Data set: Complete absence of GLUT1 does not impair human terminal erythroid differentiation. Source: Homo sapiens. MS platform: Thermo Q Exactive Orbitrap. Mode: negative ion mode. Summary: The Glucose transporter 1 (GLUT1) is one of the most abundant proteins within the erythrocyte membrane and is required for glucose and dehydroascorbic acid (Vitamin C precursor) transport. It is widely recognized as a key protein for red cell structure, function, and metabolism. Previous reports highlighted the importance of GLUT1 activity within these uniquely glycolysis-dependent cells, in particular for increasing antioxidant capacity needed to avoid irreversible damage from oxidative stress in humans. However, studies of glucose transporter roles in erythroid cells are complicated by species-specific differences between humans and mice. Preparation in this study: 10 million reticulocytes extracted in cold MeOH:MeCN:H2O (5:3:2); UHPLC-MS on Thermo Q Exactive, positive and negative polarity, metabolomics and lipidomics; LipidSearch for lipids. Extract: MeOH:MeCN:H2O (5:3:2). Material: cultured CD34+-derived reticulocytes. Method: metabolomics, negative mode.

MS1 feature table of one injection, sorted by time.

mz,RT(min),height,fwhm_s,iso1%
338.0661,0.54,3.8e4,5,-
380.0149,0.54,3.2e4,5,-
372.9841,0.54,3.0e4,3,-
620.0196,0.54,2.6e4,4,-
561.9073,0.54,1.8e4,3,-
709.1122,0.54,1.7e4,2,-
536.0681,0.54,1.4e4,4,-
388.9615,0.54,1.3e4,3,-
206.9667,0.54,1.2e4,3,-
475.9873,0.54,8.1e3,2,-
336.4815,0.54,7.5e3,3,-
587.9781,0.54,7.0e3,2,-
877.1025,0.54,6.6e3,2,-
113.9350,0.54,4.6e4,4,-
524.9808,0.54,3.8e4,3,-
303.0352,0.54,3.5e4,4,39
628.0556,0.54,2.8e4,3,31
872.0332,0.54,2.4e4,3,-
309.5062,0.54,2.4e4,4,-
580.0911,0.54,2.4e4,3,-
111.9278,0.54,2.3e4,2,-
603.9562,0.54,2.2e4,2,-
845.9836,0.54,2.0e4,4,22
550.0242,0.54,1.8e4,4,-
210.9038,0.54,1.8e4,2,-
563.0674,0.54,1.5e4,4,-
415.0241,0.54,1.3e4,2,-
176.9253,0.54,1.3e4,3,-
402.0102,0.54,1.2e4,4,-
615.0130,0.54,1.2e4,2,-
452.9332,0.54,1.2e4,2,-
216.9087,0.54,1.1e4,2,-
281.4477,0.54,9.0e3,2,-
409.1109,0.54,8.6e3,3,-
583.0164,0.54,7.9e3,2,-
374.9819,0.54,7.8e3,2,-
417.0100,0.54,7.7e3,2,-
831.0066,0.54,7.2e3,2,-
364.9241,0.54,4.7e3,2,-
158.0239,0.55,2.7e4,2,-
372.9664,0.55,2.3e4,2,-
359.0048,0.55,2.0e4,3,-
691.9807,0.55,1.9e4,3,-
447.0192,0.55,1.5e4,3,-
494.0467,0.55,1.4e4,3,-
717.0237,0.55,1.3e4,3,-
554.9912,0.55,8.3e3,2,-
521.9826,0.56,4.3e4,5,-
490.0595,0.56,3.8e4,4,-
370.9781,0.56,3.1e4,4,-
282.9354,0.56,3.1e4,3,-
434.9494,0.56,2.9e4,2,-
247.0566,0.56,2.8e4,4,-
445.0150,0.56,2.5e4,4,-
386.9997,0.56,2.1e4,2,-
229.0459,0.56,1.9e4,4,-
168.9800,0.56,1.8e4,2,-
588.0739,0.56,1.7e4,3,-
192.0170,0.56,1.6e4,3,-
492.0758,0.56,1.5e4,3,-
148.9900,0.56,1.4e4,3,-
282.0198,0.56,1.2e4,3,-
342.9556,0.56,1.2e4,3,-
250.9721,0.56,1.0e4,3,-
402.9776,0.56,9.4e3,2,-
398.0152,0.56,9.0e3,2,-
380.0259,0.56,8.5e3,2,-
356.0566,0.56,5.3e3,2,-
236.0227,0.56,3.3e4,5,-
442.0164,0.56,2.7e4,4,-
318.0938,0.56,2.6e4,5,-
284.9683,0.56,2.2e4,3,-
144.9079,0.56,2.2e4,3,-
280.4501,0.56,2.2e4,4,-
200.9523,0.56,2.2e4,4,-
149.0080,0.56,2.0e4,4,-
609.0820,0.56,1.7e4,4,-
766.0174,0.56,1.5e4,3,-
216.9182,0.56,1.4e4,2,-
597.8846,0.56,1.3e4,1,-
599.0178,0.56,1.3e4,2,-
210.9133,0.56,1.0e4,1,-
352.9676,0.56,9.1e3,3,-
98.9542,0.57,5.6e4,3,-
425.0804,0.57,5.0e4,2,-
268.9735,0.57,4.7e4,3,-
408.1077,0.57,4.6e4,5,-
275.0077,0.57,4.5e4,4,-
436.9660,0.57,3.2e4,2,-
603.9654,0.57,3.0e4,1,-
431.0359,0.57,3.0e4,3,-
326.9788,0.57,2.5e4,3,-
308.0050,0.57,2.3e4,2,-
447.0311,0.57,1.7e4,2,-
303.0831,0.57,1.7e4,3,-
182.9956,0.57,1.7e4,4,-
399.0094,0.57,1.6e4,3,-
402.0970,0.57,1.1e4,3,-
726.0307,0.57,1.1e4,3,-
496.9876,0.57,9.9e3,4,-
704.0460,0.57,9.8e3,3,-
152.9849,0.57,8.8e3,3,-
372.9939,0.57,6.4e3,2,-
205.0344,0.57,5.5e4,3,-
286.0677,0.57,5.4e4,3,-
354.9835,0.57,4.7e4,3,-
362.9287,0.57,4.4e4,2,-
258.0614,0.57,4.1e4,2,-
230.9631,0.57,3.5e4,4,-
169.9929,0.57,3.4e4,2,-
429.0196,0.57,3.2e4,2,-
234.0612,0.57,2.8e4,2,-
458.9476,0.57,1.6e4,2,-
209.0117,0.57,1.5e4,3,-
388.9437,0.57,1.4e4,5,-
202.0349,0.57,1.1e4,3,-
97.9578,0.57,1.0e4,4,-
275.0880,0.57,9.1e3,3,-
533.1045,0.58,4.6e4,3,-
625.9480,0.58,2.6e4,2,-
523.9983,0.58,2.2e4,2,-
226.9955,0.58,1.8e4,3,-
423.0843,0.58,1.3e4,2,-
343.0195,0.58,4.2e4,2,-
272.0538,0.58,3.7e4,2,-
404.0533,0.58,3.4e4,2,-
450.1182,0.58,3.3e4,2,-
276.0834,0.58,2.9e4,2,-
460.1794,0.58,2.4e4,2,-
219.0614,0.58,2.2e4,2,-
207.0798,0.58,2.1e4,1,-
683.0527,0.58,2.1e4,1,-
290.9662,0.58,2.0e4,5,-
359.0147,0.58,1.9e4,2,-
364.9439,0.58,1.8e4,2,-
387.0100,0.58,1.8e4,2,-
182.8604,0.58,1.6e4,1,-
314.9050,0.59,4.9e4,2,-
180.8584,0.59,4.9e4,2,-
224.8654,0.59,4.2e4,4,-
266.0043,0.59,4.1e4,2,-
387.1170,0.59,3.9e4,2,-
178.8832,0.59,3.3e4,1,-
138.9787,0.59,2.8e4,2,-
188.8649,0.59,1.9e4,1,-
178.9390,0.59,1.9e4,2,-
89.9680,0.60,5.1e4,1,-
198.9169,0.60,5.1e4,2,-
197.9723,0.60,4.7e4,1,-
617.6922,0.60,4.4e4,1,-
242.0780,0.60,4.0e4,2,-
487.0993,0.60,3.6e4,2,-
80.9616,0.60,3.6e4,1,-
351.0627,0.60,3.5e4,2,-
177.8588,0.60,3.3e4,2,-
80.9635,0.60,3.3e4,4,-
174.8597,0.60,3.3e4,1,-
223.9260,0.60,2.9e4,2,-
209.0591,0.60,2.9e4,1,-
168.0266,0.60,5.0e4,1,-
410.1239,0.60,4.7e4,1,-
116.0337,0.60,4.4e4,1,-
255.0816,0.60,3.8e4,2,-
122.9742,0.60,3.7e4,2,-
72.0074,0.60,3.3e4,3,-
286.1041,0.60,3.1e4,3,-
106.9792,0.60,2.6e4,3,-
448.0026,0.60,2.5e4,3,-
217.0822,0.60,1.9e4,2,-
193.0642,0.61,5.3e4,2,-
134.0457,0.61,3.2e4,8,-
502.8709,0.61,5.5e4,1,-
188.0553,0.61,3.3e4,2,-
83.0234,0.62,5.7e4,6,-
266.9625,0.62,5.7e4,3,-
235.0751,0.62,5.6e4,1,-
171.1014,0.62,5.1e4,2,-
184.9588,0.62,4.9e4,1,-
299.0425,0.62,4.7e4,2,-
438.9666,0.62,4.3e4,1,-
178.0054,0.62,4.2e4,1,-
219.0446,0.62,3.8e4,2,-
185.0543,0.62,3.6e4,3,-
277.0325,0.62,3.4e4,3,-
120.9263,0.62,3.4e4,2,-
523.0560,0.62,2.4e4,3,-
229.0228,0.62,1.7e4,4,-
259.0732,0.62,5.7e4,2,-
573.1021,0.62,5.4e4,2,-
172.0218,0.62,5.3e4,2,-
199.0326,0.62,5.2e4,1,-
633.1466,0.62,5.2e4,1,-
284.0983,0.62,4.3e4,1,-
631.0598,0.62,4.3e4,1,-
639.0915,0.62,4.2e4,1,-
416.1090,0.62,4.2e4,2,-
255.2328,0.62,4.0e4,3,-
421.1155,0.62,3.9e4,2,-
256.0908,0.62,3.6e4,1,-
364.0949,0.62,3.5e4,1,-
473.1294,0.62,3.5e4,1,-
514.9862,0.62,3.3e4,2,-
277.0506,0.62,2.8e4,2,-
172.0006,0.62,2.8e4,2,-
469.0842,0.63,5.1e4,2,-
359.1193,0.63,4.8e4,2,-
83.0122,0.63,4.6e4,2,-
485.0585,0.63,4.5e4,2,-
649.1210,0.63,4.3e4,1,-
525.0143,0.63,4.1e4,4,-
473.0009,0.63,3.4e4,4,-
539.0303,0.63,3.4e4,3,-
310.1253,0.63,3.0e4,2,-
281.0362,0.63,2.6e4,2,-
567.0610,0.63,2.2e4,2,-
745.1371,0.63,2.1e4,3,-
516.9830,0.63,1.7e4,2,-
138.9998,0.63,1.7e4,3,-
222.0488,0.63,2.1e4,3,-
182.0422,0.64,5.3e4,2,-
222.0976,0.64,2.4e4,2,-
266.0877,0.64,1.6e4,2,-
307.9766,0.64,1.3e4,2,-
593.0021,0.64,1.2e4,4,-
270.9182,0.64,1.1e4,6,-
582.9740,0.64,8.9e3,2,-
280.9781,0.64,8.6e3,3,-
220.0820,0.65,6.1e4,2,-
306.0180,0.65,1.2e4,2,-
569.0197,0.65,1.1e4,2,-
254.9260,0.65,8.0e3,9,-
129.0542,0.65,5.1e4,2,-
116.0702,0.65,4.0e4,1,-
131.0699,0.65,1.8e4,2,-
284.8951,0.65,1.1e4,4,-
364.9976,0.65,6.6e3,2,-
336.9084,0.66,3.3e4,5,-
268.9210,0.66,3.1e4,6,-
114.9883,0.66,2.5e4,8,-
338.8664,0.66,2.4e4,7,-
238.9933,0.66,2.4e4,5,-
540.9884,0.66,2.2e4,4,-
324.8898,0.66,1.8e4,7,-
350.9240,0.66,1.8e4,4,-
387.0258,0.66,1.5e4,5,-
115.9192,0.66,1.5e4,3,-
402.9997,0.66,1.4e4,5,-
198.0737,0.66,1.3e4,2,-
418.9113,0.66,1.1e4,4,-
608.9762,0.66,1.1e4,3,-
336.9707,0.66,1.0e4,5,-
540.8704,0.66,9.4e3,3,-
675.0060,0.66,9.2e3,2,-
476.8383,0.66,7.2e3,7,-
434.8851,0.66,6.6e3,4,-
254.9052,0.67,5.1e4,7,-
322.8926,0.67,3.7e4,6,-
240.9282,0.67,2.8e4,5,-
256.9024,0.67,2.1e4,4,-
270.8795,0.67,1.9e4,9,-
488.8569,0.67,1.4e4,3,-
474.8413,0.67,1.2e4,5,-
340.8639,0.67,1.1e4,6,-
472.8830,0.67,1.1e4,5,-
272.8766,0.67,9.8e3,5,-
436.8436,0.67,5.5e3,5,-
428.9400,0.68,5.1e4,5,-
373.0101,0.68,4.7e4,5,-
305.0228,0.68,4.3e4,6,-
306.9187,0.68,3.4e4,6,-
564.9147,0.68,2.3e4,4,-
404.9580,0.68,1.9e4,5,-
470.9870,0.68,1.7e4,4,-
404.8955,0.68,1.6e4,6,-
610.8786,0.68,1.6e4,4,-
352.8823,0.68,1.5e4,5,-
390.8798,0.68,1.5e4,6,-
494.9687,0.68,1.4e4,3,-
420.8695,0.68,1.3e4,4,-
308.9157,0.68,1.3e4,6,-
406.8539,0.68,1.3e4,7,-
556.8447,0.68,1.3e4,3,-
640.8058,0.68,1.3e4,1,-
678.8665,0.68,1.2e4,4,-
748.8129,0.68,1.1e4,3,-
638.9100,0.68,1.1e4,3,-
680.8249,0.68,9.9e3,4,-
572.8182,0.68,9.8e3,3,-
504.8311,0.68,9.6e3,5,-
322.9312,0.68,9.4e3,4,-
418.9736,0.68,8.9e3,2,-
606.9618,0.68,8.9e3,3,-
816.8011,0.68,8.5e3,2,-
490.8157,0.68,8.4e3,7,-
406.9162,0.68,8.2e3,5,-
542.8288,0.68,8.0e3,5,-
408.8510,0.68,7.9e3,6,-
458.8678,0.68,7.6e3,5,-
610.8164,0.68,7.5e3,4,-
624.8321,0.68,7.3e3,3,-
626.8527,0.68,7.3e3,3,-
548.9408,0.68,7.2e3,3,-
636.9518,0.68,7.2e3,3,-
500.9142,0.68,7.1e3,2,-
694.8406,0.68,6.7e3,3,-
406.8926,0.68,6.7e3,6,-
143.9772,0.68,6.3e3,5,-
544.8896,0.68,5.0e3,3,-
400.9089,0.69,5.5e4,6,-
376.9268,0.69,5.4e4,5,-
294.9236,0.69,5.3e4,6,-
430.8984,0.69,4.9e4,6,-
498.8858,0.69,4.7e4,5,-
388.9842,0.69,4.6e4,5,-
512.9013,0.69,4.3e4,4,-
398.9505,0.69,4.2e4,5,-
442.9558,0.69,4.2e4,4,-
390.9425,0.69,3.9e4,5,-
482.9118,0.69,3.6e4,5,-
566.8729,0.69,3.5e4,5,-
444.9141,0.69,3.5e4,5,-
412.9663,0.69,3.5e4,4,-
456.9716,0.69,3.3e4,3,-
526.9169,0.69,3.3e4,4,-
496.9275,0.69,3.3e4,4,-
384.9350,0.69,3.2e4,6,-
308.9394,0.69,2.9e4,5,-
580.8887,0.69,2.9e4,5,-
458.9298,0.69,2.8e4,5,-
528.8751,0.69,2.7e4,4,-
540.9328,0.69,2.7e4,3,-
510.9429,0.69,2.6e4,4,-
594.9042,0.69,2.5e4,3,-
426.9819,0.69,2.5e4,4,-
524.9587,0.69,2.4e4,3,-
320.9967,0.69,2.4e4,5,-
634.8611,0.69,2.2e4,4,-
472.9453,0.69,2.2e4,4,-
596.8628,0.69,2.2e4,4,-
552.8575,0.69,2.1e4,6,-
650.8351,0.69,2.0e4,5,-
550.8990,0.69,2.0e4,4,-
440.9975,0.69,1.9e4,5,-
266.9325,0.69,1.8e4,6,-
466.9378,0.69,1.8e4,4,-
542.8909,0.69,1.7e4,5,-
664.8509,0.69,1.7e4,4,-
322.9550,0.69,1.7e4,5,-
460.8880,0.69,1.6e4,4,-
554.9483,0.69,1.6e4,5,-
648.8771,0.69,1.6e4,4,-
608.9203,0.69,1.5e4,3,-
622.9360,0.69,1.5e4,3,-
538.9746,0.69,1.5e4,4,-
486.9610,0.69,1.4e4,4,-
480.9534,0.69,1.4e4,3,-
556.9065,0.69,1.4e4,4,-
578.9303,0.69,1.4e4,3,-
536.8836,0.69,1.3e4,5,-
624.8935,0.69,1.3e4,3,-
662.8931,0.69,1.3e4,3,-
592.9466,0.69,1.2e4,3,-
732.8396,0.69,1.2e4,3,-
392.9007,0.69,1.2e4,5,-
620.8451,0.69,1.2e4,4,-
474.9034,0.69,1.2e4,4,-
455.0133,0.69,1.1e4,4,-
618.8868,0.69,1.1e4,4,-
612.8367,0.69,1.1e4,4,-
676.9082,0.69,1.1e4,3,-
452.9224,0.69,1.1e4,4,-
720.7816,0.69,1.0e4,4,-
348.9339,0.69,1.0e4,6,-
718.8238,0.69,1.0e4,5,-
704.8092,0.69,1.0e4,3,-
570.9222,0.69,1.0e4,3,-
508.9848,0.69,9.0e3,4,-
558.8029,0.69,8.8e3,4,-
488.9193,0.69,8.5e3,4,-
500.8828,0.69,8.4e3,6,-
690.9236,0.69,8.4e3,2,-
544.8495,0.69,8.3e3,4,-
702.8503,0.69,8.3e3,4,-
226.9359,0.69,8.3e3,5,-
552.9896,0.69,8.2e3,3,-
296.9217,0.69,7.8e3,6,-
516.8881,0.69,7.7e3,4,-
568.9633,0.69,7.7e3,4,-
485.0023,0.69,6.4e3,2,-
604.8715,0.69,6.3e3,4,-
378.9246,0.69,6.2e3,5,-
446.9113,0.69,5.9e3,4,-
626.7910,0.69,5.3e3,3,-
224.9776,0.69,4.2e4,6,-
157.9929,0.69,6.5e3,5,-
68.9941,0.69,5.2e3,6,-
584.8455,0.70,5.9e3,4,-
446.8722,0.71,1.9e4,6,-
614.7950,0.71,7.2e3,3,-
416.8829,0.72,5.0e4,6,-
